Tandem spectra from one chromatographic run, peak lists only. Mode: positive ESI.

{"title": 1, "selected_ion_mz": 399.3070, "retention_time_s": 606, "peak_list": {"399.307": 1.000,"209.077": 0.122,"121.061": 0.095,"165.090": 0.092,"338.338": 0.081,"181.083": 0.076,"83.085": 0.068,"163.146": 0.061,"135.117": 0.051,"97.100": 0.050,"123.040": 0.050,"397.220": 0.049,"109.098": 0.046,"209.118": 0.046,"155.108": 0.042,"253.139": 0.042}}

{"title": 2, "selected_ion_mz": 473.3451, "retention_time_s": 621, "peak_list": {"473.344": 1.000,"123.041": 0.141,"209.078": 0.093,"255.123": 0.078,"197.081": 0.074,"181.084": 0.067,"471.329": 0.056,"195.098": 0.048,"225.078": 0.046,"271.116": 0.045,"121.101": 0.044,"417.259": 0.038,"237.108": 0.037}}

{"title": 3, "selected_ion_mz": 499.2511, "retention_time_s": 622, "peak_list": {"123.039": 1.000,"181.083": 0.636,"223.091": 0.417,"237.106": 0.378,"195.098": 0.370,"293.173": 0.340,"369.195": 0.291,"295.149": 0.280,"197.078": 0.271,"235.133": 0.266,"277.138": 0.255,"89.059": 0.244,"211.093": 0.244,"155.067": 0.230,"180.106": 0.227,"183.056": 0.227,"311.151": 0.219,"323.184": 0.219,"497.270": 0.216,"283.111": 0.214}}

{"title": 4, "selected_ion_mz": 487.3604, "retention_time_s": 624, "peak_list": {"487.361": 1.000,"123.041": 0.057,"197.078": 0.045,"181.082": 0.043,"255.119": 0.032,"207.099": 0.032,"209.079": 0.031,"237.109": 0.027,"485.396": 0.027,"485.269": 0.026,"128.071": 0.025,"89.058": 0.025}}

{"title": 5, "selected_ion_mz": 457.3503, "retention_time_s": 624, "peak_list": {"457.350": 1.000,"123.039": 0.176,"179.068": 0.114,"181.080": 0.114,"197.073": 0.076,"137.059": 0.070,"139.071": 0.069,"209.078": 0.068,"239.087": 0.060,"167.062": 0.059,"267.120": 0.059,"207.096": 0.059,"237.106": 0.056,"193.083": 0.055,"195.100": 0.054,"153.085": 0.053}}

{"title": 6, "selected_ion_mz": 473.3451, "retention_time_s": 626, "peak_list": {"473.344": 1.000,"209.076": 0.125,"123.041": 0.108,"197.079": 0.100,"267.119": 0.075,"179.107": 0.041}}

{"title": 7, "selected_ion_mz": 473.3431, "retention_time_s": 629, "peak_list": {"473.345": 1.000,"123.040": 0.148,"137.057": 0.121,"197.077": 0.098,"209.079": 0.092,"267.118": 0.056,"471.329": 0.055,"181.084": 0.054,"113.059": 0.052,"271.113": 0.049,"253.102": 0.044,"165.055": 0.043}}

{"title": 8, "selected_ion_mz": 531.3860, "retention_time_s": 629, "peak_list": {"531.386": 1.000,"123.040": 0.182,"197.079": 0.091,"529.356": 0.069,"121.100": 0.061,"283.115": 0.060,"529.274": 0.059,"295.154": 0.055,"179.066": 0.055,"165.051": 0.041,"207.099": 0.040,"182.088": 0.038,"529.457": 0.037,"193.081": 0.036,"251.093": 0.036}}

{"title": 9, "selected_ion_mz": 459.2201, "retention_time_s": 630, "peak_list": {"457.351": 1.000,"123.040": 0.102,"255.117": 0.066,"181.080": 0.050,"183.064": 0.046,"457.246": 0.042,"150.134": 0.040}}

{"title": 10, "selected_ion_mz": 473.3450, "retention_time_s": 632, "peak_list": {"473.342": 1.000,"123.040": 0.109,"197.076": 0.074,"209.076": 0.065,"223.095": 0.059,"255.122": 0.053,"137.051": 0.052,"211.095": 0.050,"107.087": 0.050}}

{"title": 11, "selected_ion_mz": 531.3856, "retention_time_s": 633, "peak_list": {"531.386": 1.000,"123.040": 0.095,"253.104": 0.080,"197.076": 0.063,"137.055": 0.062,"529.449": 0.055,"133.096": 0.054,"181.081": 0.043,"139.074": 0.043,"267.121": 0.039,"179.061": 0.036,"255.121": 0.036,"169.044": 0.035,"211.095": 0.034}}

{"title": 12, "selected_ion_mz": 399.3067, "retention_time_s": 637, "peak_list": {"399.307": 1.000,"123.040": 0.121,"397.208": 0.073,"165.088": 0.068,"179.066": 0.065,"179.105": 0.057,"181.084": 0.054,"121.060": 0.054,"209.077": 0.046,"338.344": 0.045}}

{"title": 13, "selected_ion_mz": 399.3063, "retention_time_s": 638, "peak_list": {"399.308": 1.000,"121.063": 0.145,"209.077": 0.073,"183.065": 0.059,"197.078": 0.053,"255.121": 0.048,"123.039": 0.048,"181.081": 0.048,"193.080": 0.047,"165.088": 0.043,"123.112": 0.041,"179.104": 0.040}}

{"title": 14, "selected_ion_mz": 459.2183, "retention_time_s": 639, "peak_list": {"457.348": 1.000,"123.040": 0.119,"181.081": 0.049,"151.073": 0.042,"137.056": 0.041,"197.079": 0.041,"114.062": 0.041}}

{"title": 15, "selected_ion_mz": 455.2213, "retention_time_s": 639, "peak_list": {"123.040": 1.000,"209.076": 0.470,"455.225": 0.416,"237.108": 0.398,"209.114": 0.362,"207.092": 0.332,"251.089": 0.332,"267.119": 0.293,"277.139": 0.293,"137.051": 0.287,"453.209": 0.266,"193.079": 0.231,"235.091": 0.231}}

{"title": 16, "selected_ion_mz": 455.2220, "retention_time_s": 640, "peak_list": {"209.075": 1.000,"123.040": 0.981,"237.103": 0.536,"197.075": 0.524,"125.019": 0.385,"267.113": 0.362,"263.122": 0.336,"207.098": 0.332,"453.201": 0.324,"181.082": 0.306,"109.098": 0.294}}

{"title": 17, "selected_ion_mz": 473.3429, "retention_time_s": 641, "peak_list": {"473.343": 1.000,"137.055": 0.123,"471.327": 0.119,"179.067": 0.082,"209.076": 0.080,"169.085": 0.072,"471.227": 0.067,"123.043": 0.064,"107.084": 0.059,"153.052": 0.059,"211.095": 0.059,"267.110": 0.057,"113.058": 0.054}}

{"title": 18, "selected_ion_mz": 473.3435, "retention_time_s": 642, "peak_list": {"473.346": 1.000,"197.081": 0.137,"471.328": 0.117,"123.040": 0.108,"471.367": 0.068,"209.082": 0.063,"223.097": 0.059,"191.064": 0.053,"471.268": 0.048,"179.063": 0.048,"399.166": 0.045}}

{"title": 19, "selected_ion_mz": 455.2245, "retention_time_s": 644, "peak_list": {"209.077": 1.000,"123.040": 0.845,"137.056": 0.621,"121.060": 0.580,"369.189": 0.555,"237.107": 0.469,"197.078": 0.420,"223.095": 0.416,"325.158": 0.384,"163.072": 0.367,"179.063": 0.367,"309.126": 0.363,"235.139": 0.331,"267.120": 0.331,"365.193": 0.326}}

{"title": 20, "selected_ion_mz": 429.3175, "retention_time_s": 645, "peak_list": {"429.316": 1.000,"123.042": 0.123,"427.242": 0.080,"163.069": 0.078,"211.094": 0.056,"121.066": 0.056,"123.079": 0.054,"181.083": 0.053,"426.280": 0.052}}

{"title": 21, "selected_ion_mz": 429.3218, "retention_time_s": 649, "peak_list": {"429.317": 1.000,"209.080": 0.114,"123.040": 0.091,"181.084": 0.086,"223.093": 0.065,"195.098": 0.054,"267.121": 0.054}}

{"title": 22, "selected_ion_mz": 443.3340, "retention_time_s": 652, "peak_list": {"443.333": 1.000,"123.041": 0.059,"237.111": 0.045,"193.085": 0.040,"197.076": 0.036,"121.065": 0.033,"315.176": 0.030,"183.065": 0.026,"133.082": 0.025,"311.178": 0.025}}

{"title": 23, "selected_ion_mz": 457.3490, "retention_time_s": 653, "peak_list": {"457.349": 1.000,"209.076": 0.114,"123.039": 0.103,"455.337": 0.099,"137.055": 0.083,"267.122": 0.072,"197.079": 0.071,"255.122": 0.059,"235.128": 0.052,"251.123": 0.048}}

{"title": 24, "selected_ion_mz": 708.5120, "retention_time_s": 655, "peak_list": {"551.329": 1.000,"663.452": 0.989,"607.391": 0.890,"495.264": 0.726,"552.329": 0.392,"664.454": 0.337,"608.391": 0.302,"496.268": 0.258,"708.506": 0.207,"665.456": 0.124,"439.198": 0.104,"497.271": 0.085,"553.326": 0.070,"609.388": 0.068,"440.203": 0.058}}

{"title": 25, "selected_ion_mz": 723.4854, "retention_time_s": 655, "peak_list": {"685.435": 1.000,"686.438": 0.306,"607.389": 0.233,"551.327": 0.218,"495.264": 0.200,"663.452": 0.172,"608.390": 0.100,"552.332": 0.089,"664.455": 0.066,"496.270": 0.050}}

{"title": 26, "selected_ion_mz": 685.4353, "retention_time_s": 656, "peak_list": {"685.435": 1.000,"123.038": 0.005}}

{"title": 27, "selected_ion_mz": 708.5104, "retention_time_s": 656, "peak_list": {"551.328": 1.000,"495.264": 0.820,"607.392": 0.811,"663.454": 0.774,"608.394": 0.402,"664.456": 0.312,"552.331": 0.292,"708.509": 0.260,"496.267": 0.220,"439.199": 0.135,"609.390": 0.070,"123.041": 0.056,"195.097": 0.054,"440.212": 0.054,"665.460": 0.046,"181.083": 0.043,"225.075": 0.043}}

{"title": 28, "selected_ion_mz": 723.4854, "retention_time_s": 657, "peak_list": {"685.435": 1.000,"686.438": 0.321,"551.327": 0.231,"607.389": 0.199,"495.264": 0.186,"663.451": 0.164,"608.392": 0.081,"496.269": 0.081,"552.332": 0.065,"664.456": 0.059}}

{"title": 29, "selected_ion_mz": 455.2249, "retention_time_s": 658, "peak_list": {"197.075": 1.000,"123.040": 0.793,"209.077": 0.784,"453.212": 0.496,"237.109": 0.491,"453.184": 0.478,"195.098": 0.459,"251.090": 0.414,"165.089": 0.369,"179.066": 0.356,"261.115": 0.342}}

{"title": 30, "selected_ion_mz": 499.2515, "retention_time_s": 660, "peak_list": {"123.040": 1.000,"235.127": 0.952,"237.107": 0.863,"497.272": 0.582,"195.098": 0.466,"181.082": 0.459,"137.054": 0.387,"225.107": 0.360,"163.075": 0.356,"263.126": 0.356,"205.117": 0.294,"499.249": 0.288,"197.073": 0.277,"295.151": 0.260}}

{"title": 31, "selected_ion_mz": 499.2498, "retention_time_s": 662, "peak_list": {"123.041": 1.000,"237.109": 0.805,"499.253": 0.779,"137.057": 0.662,"193.084": 0.651,"239.124": 0.621,"221.115": 0.523,"497.355": 0.487,"267.116": 0.482,"497.273": 0.477,"251.118": 0.461,"295.147": 0.461,"223.093": 0.456,"163.070": 0.441,"253.099": 0.431,"209.078": 0.420,"311.144": 0.410}}

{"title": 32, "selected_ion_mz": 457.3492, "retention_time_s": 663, "peak_list": {"457.350": 1.000,"209.078": 0.165,"123.039": 0.160,"455.333": 0.149,"138.063": 0.113,"181.082": 0.089,"179.067": 0.067,"137.056": 0.066,"139.070": 0.065,"183.061": 0.061,"251.121": 0.057,"197.082": 0.054,"255.120": 0.054,"267.120": 0.051,"269.134": 0.047}}

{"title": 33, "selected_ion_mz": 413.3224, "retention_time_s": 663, "peak_list": {"413.322": 1.000,"209.078": 0.139,"223.094": 0.085,"267.118": 0.071,"123.040": 0.071,"181.082": 0.059,"255.123": 0.059,"207.099": 0.056,"411.298": 0.050}}

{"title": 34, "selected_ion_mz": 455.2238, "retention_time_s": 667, "peak_list": {"209.078": 1.000,"123.040": 0.943,"197.078": 0.756,"237.108": 0.561,"455.222": 0.557,"223.088": 0.500,"265.111": 0.465,"453.205": 0.422,"295.115": 0.404,"281.132": 0.356,"235.132": 0.335,"164.073": 0.330,"323.152": 0.330}}

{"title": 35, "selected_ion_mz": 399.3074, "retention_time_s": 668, "peak_list": {"399.308": 1.000,"123.039": 0.125,"177.088": 0.078,"121.060": 0.075,"237.104": 0.070,"197.080": 0.061,"309.165": 0.061,"267.111": 0.057,"193.079": 0.054,"209.077": 0.052}}

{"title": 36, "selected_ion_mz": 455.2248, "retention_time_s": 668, "peak_list": {"123.041": 1.000,"181.081": 0.801,"209.075": 0.718,"453.202": 0.685,"193.084": 0.656,"139.071": 0.473,"137.056": 0.469,"251.093": 0.461,"225.073": 0.403,"455.229": 0.365,"311.145": 0.357,"251.125": 0.324}}

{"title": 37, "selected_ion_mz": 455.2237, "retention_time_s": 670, "peak_list": {"209.075": 1.000,"123.038": 0.697,"237.108": 0.560,"193.081": 0.460,"153.050": 0.448,"235.134": 0.448,"325.176": 0.433,"183.063": 0.421,"137.056": 0.360,"255.119": 0.345,"265.099": 0.322,"453.208": 0.306,"207.058": 0.303,"207.101": 0.299}}

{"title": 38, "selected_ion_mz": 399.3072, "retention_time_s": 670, "peak_list": {"399.310": 1.000,"123.040": 0.147,"237.107": 0.095,"209.080": 0.071,"207.099": 0.071,"179.065": 0.070,"397.186": 0.057,"195.101": 0.054,"183.062": 0.051,"210.081": 0.049,"121.063": 0.048}}

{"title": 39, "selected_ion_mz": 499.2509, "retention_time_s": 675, "peak_list": {"123.039": 1.000,"181.083": 0.891,"237.108": 0.686,"255.119": 0.552,"209.082": 0.519,"497.232": 0.502,"179.069": 0.456,"235.131": 0.456,"251.087": 0.431,"137.056": 0.427,"251.126": 0.397,"497.275": 0.335,"197.078": 0.331,"135.077": 0.326,"293.137": 0.326}}

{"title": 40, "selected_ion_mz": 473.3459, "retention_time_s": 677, "peak_list": {"473.346": 1.000,"181.081": 0.120,"123.042": 0.097,"197.079": 0.077,"195.096": 0.068,"137.056": 0.045,"193.080": 0.045,"253.136": 0.040}}

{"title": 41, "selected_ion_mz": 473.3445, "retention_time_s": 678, "peak_list": {"473.345": 1.000,"209.077": 0.085,"123.039": 0.072,"471.331": 0.069,"137.057": 0.058,"267.123": 0.057,"471.234": 0.054}}

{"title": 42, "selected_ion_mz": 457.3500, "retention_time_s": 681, "peak_list": {"457.350": 1.000,"123.040": 0.127,"181.082": 0.101,"197.080": 0.096,"211.092": 0.085,"235.124": 0.059,"455.221": 0.058,"209.071": 0.057,"253.140": 0.057,"164.078": 0.050,"325.161": 0.049}}

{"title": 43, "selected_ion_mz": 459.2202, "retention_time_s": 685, "peak_list": {"457.351": 1.000,"123.041": 0.142,"137.056": 0.116,"197.077": 0.088,"181.085": 0.087,"255.119": 0.069,"251.124": 0.060,"139.072": 0.054}}

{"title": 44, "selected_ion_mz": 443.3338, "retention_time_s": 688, "peak_list": {"443.335": 1.000,"123.041": 0.070,"237.110": 0.063,"441.208": 0.052,"197.080": 0.035,"209.079": 0.033,"255.122": 0.031,"183.065": 0.029,"252.129": 0.028}}

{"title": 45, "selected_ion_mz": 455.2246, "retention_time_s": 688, "peak_list": {"123.041": 1.000,"267.115": 0.733,"181.080": 0.578,"223.095": 0.526,"183.059": 0.509,"193.084": 0.440,"253.105": 0.431,"209.081": 0.414,"293.140": 0.354,"323.144": 0.354,"237.108": 0.349,"121.062": 0.328,"211.091": 0.328,"455.225": 0.328}}

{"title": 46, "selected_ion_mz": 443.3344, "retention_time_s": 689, "peak_list": {"443.335": 1.000,"123.040": 0.113,"163.070": 0.044,"181.083": 0.044,"183.061": 0.043,"223.095": 0.037,"125.021": 0.035,"137.056": 0.034,"441.294": 0.033,"441.253": 0.032,"295.157": 0.031,"193.082": 0.029,"237.113": 0.027}}

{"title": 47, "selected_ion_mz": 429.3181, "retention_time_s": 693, "peak_list": {"429.318": 1.000,"427.315": 0.104,"195.097": 0.054,"239.087": 0.052,"123.042": 0.051}}

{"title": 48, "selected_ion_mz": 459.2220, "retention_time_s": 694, "peak_list": {"457.349": 1.000,"255.117": 0.111,"237.108": 0.090,"181.081": 0.079,"123.041": 0.062,"457.284": 0.053,"235.129": 0.048,"253.105": 0.043,"121.059": 0.042}}

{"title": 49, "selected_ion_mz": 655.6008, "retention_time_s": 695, "peak_list": {"655.603": 1.000,"181.080": 0.051,"123.040": 0.039,"239.090": 0.032,"237.106": 0.030,"197.076": 0.023,"311.147": 0.023}}

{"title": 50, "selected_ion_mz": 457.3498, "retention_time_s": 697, "peak_list": {"457.348": 1.000,"209.077": 0.130,"255.120": 0.128,"123.040": 0.121,"137.056": 0.080,"455.335": 0.075,"181.085": 0.070,"197.076": 0.070,"193.083": 0.068,"269.133": 0.057,"195.097": 0.056,"455.254": 0.051,"223.092": 0.047,"239.098": 0.047,"253.103": 0.047}}

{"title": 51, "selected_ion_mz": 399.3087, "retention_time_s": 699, "peak_list": {"399.307": 1.000,"209.073": 0.082,"121.060": 0.075,"123.041": 0.059,"179.065": 0.051,"251.124": 0.046,"181.082": 0.045,"165.090": 0.040,"255.120": 0.040}}

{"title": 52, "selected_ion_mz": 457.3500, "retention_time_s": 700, "peak_list": {"457.351": 1.000,"123.040": 0.129,"235.131": 0.082,"255.118": 0.077,"193.080": 0.072,"197.079": 0.071,"325.163": 0.055,"183.061": 0.054,"267.121": 0.053,"181.080": 0.051,"209.082": 0.051,"164.080": 0.050,"253.109": 0.044,"179.102": 0.040,"195.097": 0.040}}

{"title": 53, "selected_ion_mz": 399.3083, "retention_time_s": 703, "peak_list": {"399.308": 1.000,"209.076": 0.138,"197.076": 0.080,"121.062": 0.067,"179.066": 0.059,"211.098": 0.052,"237.109": 0.047,"181.082": 0.047}}

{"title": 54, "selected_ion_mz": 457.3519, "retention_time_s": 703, "peak_list": {"457.351": 1.000,"123.041": 0.103,"237.110": 0.081,"251.089": 0.078,"255.118": 0.070,"267.115": 0.069,"197.080": 0.068,"213.109": 0.067,"251.133": 0.065,"191.067": 0.053,"455.222": 0.053}}

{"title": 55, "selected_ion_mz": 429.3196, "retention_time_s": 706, "peak_list": {"429.320": 1.000,"123.041": 0.101,"209.078": 0.096,"221.113": 0.076,"195.098": 0.061,"86.096": 0.054}}

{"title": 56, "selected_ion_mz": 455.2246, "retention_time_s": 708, "peak_list": {"209.076": 1.000,"179.068": 0.823,"181.084": 0.823,"123.039": 0.804,"121.060": 0.791,"137.058": 0.791,"223.096": 0.715,"221.116": 0.658,"197.078": 0.639,"179.107": 0.601,"455.223": 0.538,"195.099": 0.525,"251.120": 0.481}}

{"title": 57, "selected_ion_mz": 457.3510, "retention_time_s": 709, "peak_list": {"457.350": 1.000,"237.110": 0.101,"123.039": 0.088,"255.126": 0.076,"137.057": 0.075,"209.077": 0.072,"253.103": 0.060,"197.081": 0.051,"267.120": 0.051}}

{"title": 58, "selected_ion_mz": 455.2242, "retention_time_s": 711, "peak_list": {"123.039": 1.000,"209.077": 0.789,"189.799": 0.451,"455.227": 0.405,"453.250": 0.384,"183.060": 0.370,"323.150": 0.366,"121.065": 0.349,"137.056": 0.334,"135.038": 0.324,"251.125": 0.320,"255.117": 0.317,"237.109": 0.299,"293.148": 0.271}}

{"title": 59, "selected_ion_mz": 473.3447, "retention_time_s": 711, "peak_list": {"473.345": 1.000,"123.040": 0.192,"209.079": 0.099,"223.093": 0.073,"251.123": 0.068,"471.221": 0.066,"195.106": 0.061,"181.083": 0.055}}

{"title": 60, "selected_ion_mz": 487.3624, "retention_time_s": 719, "peak_list": {"487.362": 1.000,"123.042": 0.063,"485.348": 0.052,"209.080": 0.037,"137.057": 0.035,"181.084": 0.034,"269.135": 0.033,"319.193": 0.033,"163.072": 0.031,"295.150": 0.030,"158.964": 0.028}}

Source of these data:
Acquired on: maXis
This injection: run type: blank
Data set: Urine Storage Study 5.16.22
